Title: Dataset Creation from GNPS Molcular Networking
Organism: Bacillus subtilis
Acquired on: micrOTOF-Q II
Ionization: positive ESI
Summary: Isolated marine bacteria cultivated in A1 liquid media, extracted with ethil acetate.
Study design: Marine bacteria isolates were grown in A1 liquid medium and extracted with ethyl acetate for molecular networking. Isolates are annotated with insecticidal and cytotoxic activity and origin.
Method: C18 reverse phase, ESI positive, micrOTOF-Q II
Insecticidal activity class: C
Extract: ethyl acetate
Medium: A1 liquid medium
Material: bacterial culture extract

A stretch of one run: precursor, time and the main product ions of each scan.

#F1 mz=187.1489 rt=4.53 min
91.048|4
93.035|4
96.046|4
97.006|11
99.011|3
99.061|3
103.129|7
106.064|10
112.025|4
113.039|3
114.085|4
115.049|15
116.057|4
117.077|4
117.962|4
118.077|4
128.106|100
129.116|15
130.061|6
135.088|3
138.031|4
140.054|10
144.058|3
145.131|21
146.076|4
146.132|9
152.054|5
170.062|4

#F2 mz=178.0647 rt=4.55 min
69.944|13
93.041|12
96.084|11
97.071|13
103.050|32
104.051|23
105.047|92
106.058|47
108.054|26
109.038|28
109.082|33
110.048|13
116.056|17
117.047|35
119.057|14
120.060|11
121.069|35
122.053|20
123.096|12
130.066|27
131.058|14
133.055|13
134.065|19
135.087|21
136.050|100
138.056|12
160.055|59
161.069|12

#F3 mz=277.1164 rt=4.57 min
91.050|12
97.068|6
99.040|3
107.049|100
108.054|17
114.054|15
119.058|8
124.055|4
136.076|12
137.088|3
144.082|3
147.059|4
149.036|5
171.073|5
258.122|4
275.131|9

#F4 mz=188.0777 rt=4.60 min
94.059|11
95.065|5
97.007|100
98.011|15
99.022|65
100.073|5
101.019|6
102.047|6
106.065|83
107.072|51
111.019|5
112.021|6
113.029|7
115.051|7
117.056|6
118.061|4
121.006|4
124.020|11
126.036|4
128.105|13
138.037|43
139.045|63
140.050|31
141.051|7
145.132|5
152.054|19
170.063|47
171.069|10

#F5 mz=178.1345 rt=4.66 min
93.043|34
93.997|11
94.056|19
97.106|9
105.049|32
106.051|16
107.054|25
108.073|100
109.041|10
109.076|11
110.050|9
110.111|10
117.050|18
118.060|10
119.019|11
120.073|18
121.072|48
122.083|11
123.087|8
131.059|9
133.047|10
134.101|14
135.089|20
136.049|96
137.047|14
148.066|8
160.072|15
178.134|50

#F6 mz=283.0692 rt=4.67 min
97.071|3
103.056|8
105.056|3
108.057|7
109.070|9
110.083|8
117.059|5
118.061|6
119.070|3
120.071|6
122.070|33
123.078|70
124.064|3
130.061|11
131.077|2
149.048|3
158.057|5
159.062|3
160.073|2
265.058|21
266.058|7
267.068|6
268.104|3
283.069|100

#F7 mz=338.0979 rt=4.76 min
93.050|10
106.068|16
108.042|9
109.016|12
111.020|9
119.046|13
122.063|24
123.076|12
125.071|9
136.061|10
151.092|13
191.025|11
206.053|17
255.012|12
256.078|9
264.180|9
275.106|13
276.173|10
289.135|12
290.222|10
292.142|10
293.149|10
301.152|10
317.111|12
320.142|12
321.207|16
336.132|11
338.097|100

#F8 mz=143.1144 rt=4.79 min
84.079|49
96.133|17
98.014|36
112.038|35
112.963|21
113.032|100
114.033|18
115.062|47
117.061|30
126.038|46

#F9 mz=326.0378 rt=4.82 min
94.040|7
97.033|8
103.048|8
107.050|7
109.076|7
110.084|18
115.974|7
130.057|13
132.079|6
146.067|6
185.122|7
241.140|6
261.031|27
265.098|9
266.083|7
266.141|7
270.085|10
279.020|15
281.117|7
285.272|6
300.063|7
300.133|8
307.185|8
308.030|100
310.253|7
311.092|7
324.143|65
326.040|100

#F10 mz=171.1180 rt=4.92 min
93.050|19
97.952|13
98.090|100
99.101|34
100.070|10
105.075|17
107.061|12
109.078|13
112.020|14
122.087|17
123.078|14
126.087|12
128.159|3
131.077|13
146.052|14

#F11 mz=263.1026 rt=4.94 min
95.059|20
97.075|12
99.021|17
106.003|7
107.069|14
108.028|19
110.059|12
115.053|10
116.051|16
117.059|19
118.058|14
121.028|15
122.067|24
123.080|100
125.068|16
127.049|11
128.045|10
129.055|14
130.085|20
133.856|14
135.123|14
137.953|9
143.078|12
144.053|11
150.060|14
246.066|11
261.136|28

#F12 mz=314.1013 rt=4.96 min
91.045|59
95.018|54
100.074|40
107.024|54
109.049|54
109.097|40
113.028|52
123.086|57
128.015|58
130.089|52
134.080|100
135.056|76
167.078|52
251.101|37
254.106|65
266.062|64
267.109|52
279.087|45
280.256|51
282.193|61
284.097|36
289.042|35
294.097|47
294.242|43
295.077|59
297.155|58
297.279|41
312.160|96

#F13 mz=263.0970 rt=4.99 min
92.043|14
94.059|18
96.078|21
103.972|5
106.059|14
107.062|14
109.053|16
112.104|19
116.075|33
118.061|21
120.064|14
122.068|63
123.077|100
124.044|13
130.051|11
133.066|10
143.036|14
145.078|21
200.160|11
217.099|13
232.000|10
261.135|20

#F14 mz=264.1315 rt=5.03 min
82.951|15
92.059|24
95.040|6
99.042|19
102.084|25
103.052|19
105.044|17
108.056|22
109.072|25
112.068|20
114.041|18
116.070|7
120.082|25
121.091|19
122.063|81
123.083|100
124.872|6
128.055|27
130.061|24
133.085|15
140.100|26
148.078|21
149.122|21
150.053|15
162.093|21
209.068|4
262.127|36
264.132|91

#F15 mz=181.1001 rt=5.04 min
93.051|23
94.063|33
95.056|18
102.039|8
102.100|16
104.034|15
106.067|23
107.057|40
108.073|12
109.050|30
110.059|21
111.045|11
117.046|15
118.057|67
120.036|17
121.073|100
122.062|27
122.867|5
125.067|21
133.070|65
135.087|30
136.089|27
137.042|25
145.073|15
153.149|8
161.926|6
179.160|19

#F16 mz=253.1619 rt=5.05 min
80.974|4
94.062|7
101.051|3
103.050|8
109.009|19
109.060|7
110.990|7
116.043|2
117.068|10
119.022|8
119.115|9
122.086|7
123.015|1
123.085|13
124.083|21
124.163|2
127.037|11
130.062|10
131.039|9
137.018|11
139.087|10
140.048|26
143.064|10
232.989|4
251.145|8
253.161|100

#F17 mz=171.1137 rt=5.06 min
86.094|15
93.040|20
95.058|14
96.076|12
97.059|45
98.025|13
98.092|100
100.078|9
102.048|21
107.058|8
108.050|14
112.018|26
113.072|34
114.089|55
115.080|22
119.049|13
122.083|35
123.083|20
126.034|22
127.016|20
129.056|24

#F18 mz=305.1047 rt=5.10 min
96.053|3
97.004|4
107.062|5
108.048|6
110.989|3
112.055|3
117.043|2
119.071|4
122.050|3
123.080|10
126.064|3
134.051|3
140.045|2
175.148|3
231.046|3
260.078|3
271.085|3
274.074|3
275.159|3
277.107|40
278.127|6
279.116|4
285.086|4
286.171|3
287.130|4
289.119|3
303.140|5
305.106|100

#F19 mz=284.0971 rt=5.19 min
101.055|9
103.053|10
107.062|3
110.059|4
111.050|5
112.040|3
122.027|4
130.065|100
131.067|13
132.081|5
133.084|3
136.071|4
137.106|5
140.047|5
158.058|12
159.062|9
162.154|3
265.094|10
266.081|11
267.120|11
282.133|3

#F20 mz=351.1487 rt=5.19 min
95.062|6
96.050|6
109.092|8
113.031|6
118.070|7
123.083|17
124.072|7
130.060|6
132.071|7
259.080|6
268.114|6
271.034|19
286.106|8
288.064|7
289.067|11
303.142|15
308.074|6
312.084|7
315.126|6
319.123|100
321.119|6
330.109|6
332.103|6
334.131|7
335.095|7
335.160|8
349.199|17
351.153|27

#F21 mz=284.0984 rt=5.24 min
103.051|12
111.099|4
115.050|6
123.010|4
123.072|4
129.057|5
130.063|100
131.073|6
153.104|4
154.058|4
158.059|39
159.069|15
160.061|3
170.063|3
265.090|9
266.095|4
267.086|4
280.130|3
282.148|4

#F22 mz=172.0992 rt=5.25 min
98.092|69
99.012|26
102.081|15
103.088|33
107.057|6
108.072|7
113.056|20
125.028|21
126.046|28
130.078|100
138.034|22
144.082|18
156.044|18

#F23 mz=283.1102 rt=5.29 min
94.022|4
107.045|5
109.070|11
112.034|3
117.048|4
119.034|4
122.065|5
123.079|4
126.059|4
128.074|3
130.065|100
131.073|8
132.067|7
143.076|4
144.112|4
150.079|3
158.060|25
159.062|18
174.100|4
265.100|7
266.092|10
267.100|11
281.148|3

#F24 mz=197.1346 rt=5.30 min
95.021|8
97.073|100
103.050|19
104.035|11
105.048|18
107.059|51
108.058|16
109.010|17
110.990|17
111.091|99
112.041|21
112.085|30
113.138|21
113.943|16
114.846|5
115.059|26
119.058|30
122.057|25
123.085|11
128.058|36
135.102|56
153.154|21

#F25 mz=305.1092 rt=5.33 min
94.052|1
97.005|3
97.071|1
107.059|2
110.072|2
111.033|2
122.071|7
123.080|8
124.081|4
134.061|2
259.111|2
260.079|2
277.115|45
278.115|10
279.117|5
287.144|2
305.106|100

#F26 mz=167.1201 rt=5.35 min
89.034|31
94.062|100
95.062|67
97.011|37
102.033|37
105.066|35
107.060|37
108.950|4
110.086|21
112.034|28
113.043|31
113.098|48
115.061|46
116.055|31
122.078|37
124.103|22
126.048|33
134.985|21
136.066|36
136.177|12
137.103|67
138.057|41
139.100|31
140.039|44
142.049|32
149.107|53
152.048|64

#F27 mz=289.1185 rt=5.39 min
99.044|6
100.028|3
102.057|4
104.048|3
106.059|4
108.053|3
109.089|5
112.069|4
114.084|5
120.064|4
121.020|3
122.069|17
126.028|7
131.089|4
131.967|4
132.043|4
141.069|4
165.089|4
166.017|4
181.078|4
182.083|5
183.088|4
269.134|9
270.118|9
271.111|37
272.089|11
287.146|100
289.117|96

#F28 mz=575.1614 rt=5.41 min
123.082|6
146.054|7
259.094|5
283.107|6
285.098|5
287.149|8
292.011|5
296.125|8
297.082|5
299.104|13
300.094|13
308.099|5
312.114|7
313.184|7
314.090|100
315.084|34
315.190|15
316.098|20
317.109|20
318.142|6
319.126|5
324.152|16
325.156|5
333.059|7
334.058|5
356.068|8
406.109|6
575.169|17

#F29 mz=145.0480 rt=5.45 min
60.945|16
97.012|31
99.021|32
102.088|100
104.054|13
112.015|46
112.111|7
113.025|60
114.029|36
119.033|17
120.055|26
126.031|42

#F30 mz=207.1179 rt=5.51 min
63.893|11
91.047|38
93.963|10
94.026|100
95.062|12
103.053|34
104.048|48
105.084|58
106.062|32
109.072|23
116.047|37
117.053|32
122.059|40
123.848|21
125.068|66
131.067|41
134.076|17
143.036|10
148.101|8
157.876|22
178.022|34

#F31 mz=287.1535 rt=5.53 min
94.079|4
98.055|4
102.089|3
103.050|12
104.036|3
105.052|5
106.063|15
115.056|5
122.077|4
123.076|7
130.064|4
134.058|3
135.078|4
139.053|3
146.057|3
148.083|4
150.051|3
153.069|3
159.137|3
182.090|5
201.088|4
261.130|4
269.140|100
270.145|21
271.011|3
271.110|29
272.126|6
285.116|6

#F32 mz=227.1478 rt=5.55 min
86.054|16
91.044|21
95.054|27
97.049|22
97.973|25
102.091|38
105.028|26
107.050|50
109.001|22
109.050|20
113.026|45
113.986|8
114.094|18
115.059|57
116.067|21
121.074|28
125.072|100
126.073|28
127.082|20
127.924|8
128.105|23
131.044|22
132.054|13
136.105|19
140.047|40
158.070|21
182.066|8
192.121|27

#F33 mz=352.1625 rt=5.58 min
96.047|5
105.040|5
106.068|9
109.109|5
112.071|5
113.068|5
119.034|14
121.056|9
130.090|6
136.060|100
137.064|14
148.061|5
174.062|6
185.081|6
220.114|10
256.074|6
271.067|5
287.153|5
289.123|5
292.112|5
301.094|5
312.057|5
318.073|5
333.136|6
337.174|5
347.103|6
350.103|8
352.162|80

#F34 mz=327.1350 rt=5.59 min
95.056|17
97.046|21
107.053|100
109.056|17
110.068|18
114.039|27
115.051|15
122.069|34
123.083|47
124.092|15
132.043|18
150.082|22
152.060|18
161.080|18
162.046|24
186.072|16
253.104|18
269.099|34
271.085|16
287.058|22
292.111|23
293.096|16
299.141|30
300.146|21
309.165|24
310.141|27
324.201|16
325.111|27

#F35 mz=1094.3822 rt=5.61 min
283.101|4
315.045|9
316.058|3
331.056|3
333.052|19
334.040|3
356.068|5
357.067|3
421.082|5
467.092|12
468.118|6
500.971|3
509.131|4
573.163|13
574.144|11
575.161|100
576.157|37
577.170|11
595.141|4
616.175|8
834.269|25
835.276|21
836.268|11
837.312|8
838.228|5
852.277|27
853.256|10
854.286|4

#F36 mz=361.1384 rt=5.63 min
100.079|5
107.049|10
123.085|8
133.046|5
142.102|5
152.106|4
181.067|7
199.097|4
202.047|4
218.094|7
254.987|5
260.187|5
270.096|8
282.073|4
287.190|4
301.093|4
315.118|5
321.103|7
333.053|43
334.048|9
335.070|6
342.198|10
343.153|5
344.191|4
346.153|7
356.079|9
359.160|17
361.143|100

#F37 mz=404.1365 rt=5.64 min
93.047|7
98.055|6
102.082|6
107.050|9
110.061|6
120.042|11
123.083|10
136.068|6
176.104|11
268.068|7
270.079|78
271.082|17
276.091|6
286.128|6
288.090|100
289.091|12
296.094|9
304.099|7
330.130|6
331.043|7
361.039|6
363.043|10
384.146|7
385.190|61
386.170|16
387.193|10
388.173|8
402.168|6

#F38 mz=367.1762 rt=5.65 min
103.057|13
108.048|11
122.069|12
123.076|27
126.082|14
134.065|12
134.113|13
166.004|9
257.072|9
264.199|9
269.054|9
286.112|11
296.182|9
303.122|11
305.086|13
307.114|12
319.154|9
320.237|9
324.158|10
325.036|12
331.100|17
335.121|9
336.060|9
349.202|12
350.183|16
351.157|12
365.196|41
367.176|100

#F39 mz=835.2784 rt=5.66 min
283.113|20
308.228|13
312.016|15
315.080|20
316.047|16
316.945|20
333.049|76
334.041|21
356.050|35
357.073|29
371.055|17
397.073|22
411.047|16
444.067|18
459.969|14
469.101|22
535.117|18
553.355|16
557.189|15
562.078|15
575.166|41
576.154|100
577.154|36
578.128|41
579.183|15
593.175|15
595.140|17
630.105|29

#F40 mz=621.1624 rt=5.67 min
107.052|8
261.119|11
283.008|5
289.049|5
300.098|6
305.100|6
313.042|5
315.042|10
333.057|34
334.053|13
341.170|8
343.148|5
357.069|8
359.112|10
360.088|16
361.046|100
361.164|11
362.049|24
363.064|10
363.148|7
374.076|10
378.062|7
381.143|6
402.066|14
559.207|5
574.165|6
575.154|15
576.149|7

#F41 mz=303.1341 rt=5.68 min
98.051|4
107.052|6
115.057|12
123.080|7
261.124|13
262.129|3
267.114|3
268.112|3
285.123|100
286.125|18
287.129|3
303.135|64

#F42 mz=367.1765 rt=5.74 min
109.059|5
110.065|5
111.060|5
114.088|6
121.073|6
123.076|9
124.065|7
126.088|5
128.105|5
146.030|5
159.071|5
254.059|5
258.083|6
268.089|6
273.092|5
276.117|6
281.066|6
309.049|5
310.075|6
324.079|6
333.115|9
336.264|6
339.188|5
342.159|6
347.170|8
348.147|5
365.163|28
367.174|100

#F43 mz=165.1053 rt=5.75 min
93.051|20
94.066|30
103.052|20
104.043|100
105.073|33
106.975|7
107.047|14
108.062|26
118.057|22
121.067|81
122.069|17
125.071|47
131.061|22
132.068|26
132.116|17
133.073|95
134.082|34
135.098|48
137.156|18
144.078|8
147.090|20
151.200|12

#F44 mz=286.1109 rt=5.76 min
91.058|5
96.039|4
103.054|14
107.057|12
108.050|5
109.084|5
117.056|4
123.104|4
129.066|5
130.066|100
131.065|5
134.062|5
148.032|5
153.066|5
155.051|4
158.062|23
167.100|5
244.106|5
256.086|5
258.113|9
266.114|4
267.130|4
268.105|4
269.095|5
270.082|4
284.034|5
284.150|4
286.114|30

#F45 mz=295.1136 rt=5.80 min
91.051|56
92.054|28
96.042|4
98.057|4
102.038|5
103.051|100
104.067|6
106.072|6
111.058|6
112.077|4
117.061|5
118.063|7
119.045|4
120.086|20
123.099|4
128.050|5
129.069|4
130.068|18
141.066|7
143.082|4
146.061|9
164.090|9
203.124|6
231.126|15
277.111|7
278.129|10
279.085|5
293.075|6

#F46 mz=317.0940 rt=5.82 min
94.064|4
95.067|5
97.073|7
100.029|4
102.087|17
107.059|6
108.076|5
109.070|6
110.065|5
111.061|11
116.031|5
118.063|6
121.063|4
122.052|12
130.057|7
132.051|4
133.046|5
136.068|5
151.166|5
270.117|10
284.101|4
289.149|5
298.129|10
299.121|13
300.130|8
301.056|5
315.136|100
317.097|56

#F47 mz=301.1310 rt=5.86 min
103.050|6
115.053|9
129.072|3
130.065|50
131.065|9
169.079|3
267.109|4
282.119|4
283.120|3
284.101|59
285.123|100
299.128|5

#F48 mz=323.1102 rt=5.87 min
95.054|15
101.022|15
104.047|15
106.063|14
108.082|18
111.054|14
113.043|12
121.048|11
122.071|22
123.081|12
125.063|12
130.062|24
147.121|14
259.112|17
260.859|13
264.099|14
268.083|23
278.142|14
285.104|12
287.148|27
290.101|100
291.110|12
302.077|14
303.142|37
304.072|20
306.105|34
307.120|37
321.141|70

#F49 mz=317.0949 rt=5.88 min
102.089|100
103.085|5
105.036|5
108.085|7
110.058|14
111.034|6
115.042|6
121.042|6
123.060|6
123.109|8
128.925|6
130.070|14
132.101|5
134.057|5
135.031|6
144.038|9
148.080|10
158.062|10
259.092|8
270.104|6
270.997|5
284.097|15
285.097|7
298.115|26
299.102|21
300.122|11
301.131|7
315.137|50

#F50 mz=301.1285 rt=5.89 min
103.047|11
113.033|4
115.062|10
116.055|4
130.066|100
131.068|8
142.061|5
283.107|6
284.103|94
285.120|68
299.140|4
301.127|16

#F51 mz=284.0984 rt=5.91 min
90.049|13
91.051|15
94.028|19
95.011|96
99.072|9
103.045|36
104.048|11
107.051|20
107.110|14
108.048|16
111.041|16
115.074|10
123.089|19
130.064|100
133.094|16
134.084|15
143.075|16
145.089|14
150.000|12
159.070|15
160.114|22
182.892|15
264.185|13
265.145|26
266.104|63
267.101|15
269.100|36
282.069|21
